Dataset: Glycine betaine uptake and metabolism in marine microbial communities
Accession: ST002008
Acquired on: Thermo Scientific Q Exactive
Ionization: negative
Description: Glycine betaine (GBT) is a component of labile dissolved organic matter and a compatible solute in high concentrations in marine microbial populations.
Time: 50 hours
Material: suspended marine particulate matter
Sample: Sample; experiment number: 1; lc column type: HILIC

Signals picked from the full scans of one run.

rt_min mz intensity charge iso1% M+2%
13.25 60.9993 8.6e5 - - -
13.26 60.9884 3.6e6 - - -
13.27 60.9839 8.5e5 - - -
13.28 60.9829 1.1e6 - - -
13.29 60.9887 2.5e6 - - -
13.29 61.0008 1.2e6 - - -
13.29 94.9795 6.9e5 - - -
13.33 106.0400 4.3e6 - - -
13.33 107.0352 1.3e6 - - -
13.33 132.0558 8.1e5 - - -
13.34 60.9958 5.8e6 - - -
13.34 60.9949 2.5e6 - - -
13.34 60.9838 1.3e6 - - -
13.36 60.9888 2.7e6 - - -
13.36 61.0005 1.4e6 - - -
13.37 60.9948 2.8e6 - - -
13.37 60.9830 1.4e6 - - -
13.41 106.0400 2.9e6 - - -
13.41 83.0239 1.0e6 - - -
13.41 109.0396 9.3e5 - - -
13.43 60.9958 5.8e6 - - -
13.43 60.9882 4.0e6 - - -
13.43 60.9843 8.2e5 - - -
13.44 60.9879 5.9e6 - - -
13.44 60.9945 1.7e6 - - -
13.44 60.9830 1.3e6 - - -
13.45 60.9949 2.8e6 - - -
13.45 61.0009 1.2e6 - - -
13.46 60.9957 6.0e6 - - -
13.46 60.9832 1.1e6 - - -
13.46 107.0352 1.0e6 - - -
13.47 60.9880 6.0e6 - - -
13.47 61.0006 1.2e6 - - -
13.48 60.9885 2.7e6 - - -
13.48 60.9838 1.2e6 - - -
13.49 60.9880 5.6e6 - - -
13.49 61.0006 1.1e6 - - -
13.50 61.0010 1.2e6 - - -
13.51 60.9888 2.4e6 - - -
13.51 60.9949 2.4e6 - - -
13.52 61.0006 1.3e6 - - -
13.52 214.0707 1.3e6 - - -
13.52 60.9666 9.1e5 - - -
13.61 106.0400 2.7e6 - - -
13.61 107.0352 7.2e5 - - -
13.62 60.9885 5.9e6 - - -
13.62 60.9948 3.1e6 - - -
13.62 60.9889 2.1e6 - - -
13.62 60.9831 1.4e6 - - -
13.67 60.9883 3.5e6 - - -
13.67 61.0007 1.2e6 - - -
13.67 60.9833 1.1e6 - - -
13.69 60.9878 5.1e6 - - -
13.70 106.0400 5.1e6 1 3 -
13.70 83.0239 1.4e6 - - -
13.70 107.0352 1.3e6 - - -
13.70 109.0396 1.0e6 - - -
13.72 60.0079 2.6e6 1 5 -
13.76 60.9948 2.7e6 - - -
13.76 61.0006 1.4e6 - - -
13.77 60.9879 5.8e6 - - -
13.79 60.9884 5.2e6 - - -
13.79 60.0079 2.5e6 1 4 -
13.79 61.0008 1.1e6 - - -
13.79 60.9668 8.5e5 - - -
13.80 61.0006 1.4e6 - - -
13.80 60.9830 1.3e6 - - -
13.82 60.9831 1.1e6 - - -
13.83 83.0239 9.8e5 - - -
13.83 109.0396 6.9e5 - - -
13.84 60.9956 6.2e6 - - -
13.84 106.0400 3.3e6 1 5 -
13.84 60.9887 3.2e6 - - -
13.84 60.9949 2.7e6 - - -
13.85 107.0352 1.3e6 - - -
13.87 96.9511 8.5e5 - - -
13.90 98.9631 3.8e6 - - -
13.90 96.9513 2.1e6 - - -
13.90 96.9667 1.7e6 - - -
13.90 136.9391 1.4e6 - - -
13.91 96.9513 2.9e6 - - -
13.91 96.9675 1.1e6 - - -
13.91 96.9412 6.8e5 - - -
13.91 60.0079 3.2e6 - - -
13.91 96.9509 2.7e6 - - -
13.92 106.0399 2.3e6 - - -
13.92 96.9520 2.1e6 - - -
13.92 96.9522 1.3e6 - - -
13.92 96.9759 8.5e5 - - -
13.92 107.0352 7.1e5 - - -
13.93 97.9583 4.9e6 - - -
13.93 96.9669 4.4e6 - - -
13.93 96.9650 2.1e6 - - -
13.94 96.9515 5.1e6 - - -
13.94 79.9561 2.1e6 - - -
13.94 96.7135 7.6e5 - - -
13.95 96.9666 6.0e6 - - -
13.95 314.8647 2.4e6 - - -
13.95 96.9764 8.6e5 - - -
13.96 216.9092 2.7e6 - - -
13.98 292.8953 1.1e6 - - -
13.98 216.8967 1.0e6 - - -
13.99 195.9265 1.7e6 - - -
13.99 176.9163 9.4e5 - - -
13.99 330.8423 7.6e5 - - -
14.01 106.0399 5.1e6 - - -
14.01 60.9887 3.1e6 - - -
14.01 60.9948 3.0e6 1 10 -
14.01 96.9526 2.5e6 - - -
14.01 79.9562 2.4e6 - - -
14.01 107.0352 1.8e6 - - -
14.01 60.9831 1.5e6 - - -
14.01 96.9410 1.1e6 - - -
14.01 132.0557 9.8e5 - - -
14.01 97.9631 9.1e5 - - -
14.02 96.9511 6.1e6 - - -
14.02 96.9649 2.9e6 - - -
14.02 61.0006 1.7e6 - - -
14.02 60.8694 9.3e5 - - -
14.02 96.7135 8.7e5 - - -
14.02 97.2053 8.6e5 - - -
14.04 98.9632 6.0e6 - - -
14.04 96.9524 2.7e6 - - -
14.04 60.9841 1.3e6 - - -
14.05 60.9882 3.6e6 - - -
14.05 96.9412 1.1e6 - - -
14.05 96.9640 1.0e6 - - -
14.05 96.9669 5.1e6 - - -
14.05 96.9650 2.3e6 - - -
14.05 60.9830 1.6e6 - - -
14.06 96.9511 5.3e6 - - -
14.06 96.9766 1.2e6 - - -
14.06 96.9544 8.1e5 - - -
14.07 96.9664 3.2e6 - - -
14.07 96.9765 1.1e6 - - -
14.08 96.9651 1.6e6 - - -
14.08 96.9415 8.7e5 - - -
14.09 96.9667 4.6e6 - - -
14.09 79.9562 1.7e6 - - -
14.10 96.9512 4.4e6 - - -
14.10 96.9523 1.3e6 - - -
14.11 96.9510 4.3e6 - - -
14.11 61.0006 1.5e6 - - -
14.12 60.9883 4.8e6 1 3 -
14.12 60.9893 2.4e6 1 7 -
14.13 106.0399 4.3e6 - - -
14.13 96.9528 1.8e6 - - -
14.13 83.0239 1.1e6 - - -
14.13 109.0396 1.0e6 - - -
14.13 96.9414 7.4e5 - - -
14.14 96.9513 3.5e6 - - -
14.14 96.9669 3.2e6 - - -
14.16 60.0079 3.1e6 - - -
14.16 96.9665 2.7e6 - - -
14.16 96.9531 1.0e6 - - -
14.17 118.9410 1.4e6 - - -
14.18 60.9888 2.9e6 - - -
14.18 96.9670 1.8e6 - - -
14.18 61.0007 1.6e6 - - -
14.19 61.0006 1.4e6 - - -
14.19 60.9948 3.0e6 - - -
14.19 79.9562 8.0e5 - - -
14.20 61.9871 6.0e6 - - -
14.20 60.9834 1.5e6 - - -
14.21 106.0400 5.9e6 - - -
14.21 107.0352 2.2e6 - - -
14.21 83.0239 1.9e6 - - -
14.21 109.0397 1.6e6 - - -
14.21 145.0511 6.9e5 - - -
14.22 96.9667 1.3e6 - - -
14.23 88.9869 2.1e6 - - -
14.24 96.9513 1.2e6 - - -
14.27 106.0400 3.8e6 - - -
14.27 107.0352 1.1e6 - - -
14.27 109.0397 1.0e6 - - -
14.27 83.0239 9.6e5 - - -
14.30 60.0079 2.8e6 - - -
14.31 60.9881 5.9e6 - - -
14.31 61.0005 1.6e6 - - -
14.32 60.9830 1.4e6 - - -
14.33 60.9884 4.4e6 - - -
14.33 61.0005 1.3e6 - - -
14.33 60.9958 6.0e6 - - -
14.33 60.9888 2.4e6 - - -
14.33 61.0005 1.4e6 - - -
14.36 74.9926 1.2e6 - - -
14.37 106.0400 3.0e6 - - -
14.37 107.0352 9.5e5 - - -
14.40 60.9958 5.6e6 1 2 -
14.41 61.0008 1.3e6 - - -
14.41 60.9832 1.1e6 - - -
14.42 60.9947 2.8e6 1 4 -
14.42 60.9830 1.5e6 - - -
14.43 61.0006 1.3e6 - - -
14.44 106.0400 4.3e6 - - -
14.44 60.9948 2.0e6 - - -
14.44 107.0352 1.4e6 - - -
14.44 83.0239 1.3e6 - - -
14.44 61.0007 1.3e6 - - -
14.44 109.0397 1.3e6 - - -
